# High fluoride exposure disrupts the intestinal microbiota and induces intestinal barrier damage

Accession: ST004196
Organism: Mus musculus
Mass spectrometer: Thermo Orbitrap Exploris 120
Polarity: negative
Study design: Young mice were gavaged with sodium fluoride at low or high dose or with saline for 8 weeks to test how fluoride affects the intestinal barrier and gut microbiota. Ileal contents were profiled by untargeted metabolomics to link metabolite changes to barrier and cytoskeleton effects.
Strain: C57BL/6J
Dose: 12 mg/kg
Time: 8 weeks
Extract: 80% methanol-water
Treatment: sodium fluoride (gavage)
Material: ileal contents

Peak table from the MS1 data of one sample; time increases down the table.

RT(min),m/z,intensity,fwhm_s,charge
0.58,976.9205,4.6e5,1,-
0.58,872.8863,4.3e5,1,1
0.58,827.3536,4.1e5,1,-
0.58,82.3167,3.9e5,1,-
0.58,822.9193,3.9e5,1,-
0.58,839.8965,3.9e5,1,-
0.58,720.8514,3.8e5,1,-
0.58,846.9623,3.7e5,2,-
0.58,969.9098,3.6e5,2,-
0.58,778.9747,3.5e5,2,-
0.58,732.8575,3.0e6,2,1
0.58,581.0277,2.9e6,2,1
0.58,944.8060,2.8e6,1,1
0.58,766.8516,2.7e6,1,1
0.58,800.8448,2.6e6,1,-
0.58,664.8702,2.5e6,1,1
0.58,824.8052,2.3e6,2,-
0.58,649.0149,2.3e6,2,1
0.58,629.9732,2.2e6,2,1
0.58,630.8770,2.2e6,1,-
0.58,774.8384,2.1e6,1,1
0.58,706.8511,1.9e6,1,1
0.58,892.7915,1.6e6,2,-
0.58,936.8195,1.5e6,1,-
0.58,842.8259,1.4e6,1,-
0.58,902.8258,1.4e6,1,1
0.58,713.9329,1.2e6,2,-
0.58,645.9462,1.1e6,2,-
0.58,850.8122,1.0e6,1,-
0.58,638.8635,9.9e5,2,-
0.58,772.9570,9.8e5,2,-
0.58,884.8051,9.7e5,1,-
0.58,787.3886,9.5e5,1,-
0.58,833.9336,9.3e5,2,-
0.58,960.7785,9.3e5,2,-
0.58,852.9765,9.0e5,2,-
0.58,509.9723,8.6e5,2,-
0.58,816.8180,8.4e5,1,-
0.58,699.3659,8.3e5,1,2
0.58,830.9038,8.2e5,1,1
0.58,781.9197,8.1e5,2,-
0.58,801.3462,8.1e5,1,-
0.58,762.9169,8.0e5,1,-
0.58,835.3406,8.0e5,1,-
0.58,748.8324,7.8e5,1,-
0.58,733.3595,7.8e5,1,2
0.58,978.7999,7.5e5,1,-
0.58,596.8838,7.5e5,2,-
0.58,809.3333,7.5e5,1,-
0.58,244.0310,7.3e5,3,-
0.58,800.9634,7.1e5,2,-
0.58,728.9229,6.8e5,1,-
0.58,759.3663,6.5e5,1,-
0.58,868.9500,6.4e5,1,-
0.58,901.9195,6.4e5,2,-
0.58,967.8039,6.2e5,1,-
0.58,720.9386,6.2e5,1,-
0.58,756.8993,6.2e5,1,-
0.58,772.7926,6.1e5,1,-
0.58,775.3397,6.1e5,1,2
0.58,754.9303,6.0e5,1,-
0.58,646.8526,5.8e5,1,-
0.58,849.9072,5.7e5,2,-
0.58,761.3825,5.5e5,1,-
0.58,937.3207,5.5e5,1,-
0.58,734.8259,5.3e5,2,-
0.58,711.4147,5.1e5,1,-
0.58,447.9925,5.1e5,2,-
0.58,373.9974,4.9e5,2,-
0.58,266.9317,4.8e5,2,-
0.58,758.8194,4.7e5,1,-
0.58,131.0823,4.4e5,4,-
0.58,892.8772,4.3e5,2,-
0.58,74.7626,4.2e5,1,-
0.58,631.3791,3.9e5,1,-
0.58,826.8054,3.6e5,2,-
0.59,552.8568,2.8e6,2,-
0.59,484.8694,2.4e6,2,-
0.59,128.9593,2.0e6,2,-
0.59,416.8822,1.5e6,2,-
0.59,664.9882,1.3e6,2,-
0.59,348.8947,1.1e6,2,-
0.59,597.0013,1.1e6,2,-
0.59,732.9757,1.1e6,2,-
0.59,782.8253,1.0e6,1,-
0.59,529.0144,9.7e5,2,-
0.59,577.9599,9.7e5,2,-
0.59,461.0267,9.3e5,2,-
0.59,380.0055,8.9e5,3,-
0.59,441.9845,7.8e5,2,-
0.59,312.0183,7.6e5,3,-
0.59,393.0393,7.2e5,2,-
0.59,680.8434,7.1e5,1,-
0.59,622.8427,5.9e5,2,-
0.59,196.9465,5.5e5,2,-
0.59,840.7788,5.5e5,1,-
0.59,486.8684,4.3e5,2,-
0.59,685.9098,4.1e5,1,-
0.59,936.9391,4.1e5,1,-
0.59,702.9166,4.0e5,1,-
0.59,753.8948,3.7e5,1,-
0.59,579.9461,1.8e6,1,-
0.59,663.9078,1.1e6,1,-
0.59,715.9198,7.6e5,1,-
0.60,443.9713,2.9e6,1,-
0.60,402.9949,2.7e6,1,-
0.60,511.9586,2.4e6,1,-
0.60,470.9824,2.0e6,1,-
0.60,552.9853,1.9e6,1,-
0.60,538.9695,1.5e6,1,-
0.60,620.9728,1.5e6,1,-
0.60,606.9570,1.3e6,1,-
0.60,527.9326,1.2e6,1,-
0.60,391.9576,1.1e6,1,-
0.60,459.9448,1.1e6,1,-
0.60,591.0757,7.9e5,1,-
0.60,486.9563,7.0e5,1,-
0.60,418.9686,6.4e5,1,-
0.60,323.9703,5.7e5,1,-
0.60,659.0624,3.8e5,1,-
0.60,267.0205,2.7e6,1,-
0.60,240.0096,2.7e6,1,-
0.60,484.9981,2.3e6,1,-
0.60,915.1802,2.1e6,1,-
0.60,523.0883,1.8e6,2,1
0.60,221.9991,1.2e6,1,-
0.60,408.0602,1.1e6,1,-
0.60,941.2592,8.8e5,1,-
0.60,432.9843,8.2e5,1,-
0.60,685.1406,8.0e5,2,-
0.60,364.9970,7.3e5,1,-
0.60,327.9686,6.1e5,1,-
0.60,324.1169,4.8e5,2,-
0.60,471.0745,4.4e5,1,-
0.61,299.0967,2.0e6,1,-
0.61,258.0701,1.9e6,1,-
0.61,231.0592,1.7e6,1,-
0.61,340.0728,1.5e6,1,-
0.61,254.0251,1.5e6,1,-
0.61,322.0124,1.3e6,1,-
0.61,795.1799,1.1e6,1,1
0.61,631.1689,1.0e6,1,-
0.61,200.0172,9.4e5,1,-
0.61,281.0860,8.1e5,1,-
0.61,367.0834,8.0e5,1,-
0.61,86.5792,7.0e5,1,-
0.61,597.1248,6.8e5,1,-
0.61,906.2288,6.7e5,1,-
0.61,285.0811,6.4e5,1,-
0.61,259.9816,5.9e5,1,-
0.61,322.1126,5.8e5,1,-
0.61,341.1543,5.4e5,1,-
0.61,733.2013,3.5e5,1,-
0.61,286.1015,2.9e6,1,-
0.61,529.1373,2.8e6,1,1
0.61,341.1077,2.7e6,2,1
0.61,860.3234,2.7e6,1,-
0.61,879.2682,2.7e6,1,1
0.61,79.0249,2.6e6,1,-
0.61,245.0748,2.6e6,1,-
0.61,873.2710,2.4e6,2,1
0.61,214.0328,2.3e6,1,-
0.61,469.1165,2.2e6,1,-
0.61,563.1814,2.2e6,2,1
0.61,770.2548,2.1e6,1,-
0.61,446.1504,2.1e6,1,1
0.61,191.9943,1.9e6,1,-
0.61,236.0146,1.8e6,1,-
0.61,314.0964,1.8e6,1,-
0.61,313.1123,1.8e6,1,-
0.61,865.2527,1.8e6,1,-
0.61,273.0698,1.6e6,1,-
0.61,269.0871,1.4e6,1,-
0.61,838.2426,1.3e6,1,1
0.61,292.0578,1.2e6,1,-
0.61,858.2140,1.1e6,1,-
0.61,852.2568,1.0e6,1,-
0.61,520.1874,9.5e5,1,-
0.61,820.2821,8.8e5,1,-
0.61,336.0779,8.8e5,1,-
0.61,267.1555,8.4e5,1,-
0.61,820.2329,8.2e5,1,-
0.61,415.1428,8.1e5,1,-
0.61,322.0625,7.5e5,1,-
0.61,928.3111,6.6e5,1,-
0.61,251.0313,5.7e5,1,-
0.61,496.1773,5.1e5,1,-
0.61,514.1376,4.7e5,1,-
0.61,409.0953,4.6e5,1,-
0.61,113.0353,3.9e5,1,-
0.61,130.0506,3.5e5,2,-
0.62,501.1926,2.4e6,1,1
0.62,834.2476,2.1e6,1,-
0.62,622.2184,2.1e6,1,-
0.62,798.2475,2.0e6,1,1
0.62,313.1244,1.8e6,1,-
0.62,473.1612,1.5e6,1,-
0.62,561.2137,1.5e6,1,-
0.62,334.1246,1.4e6,1,-
0.62,101.0241,1.4e6,2,-
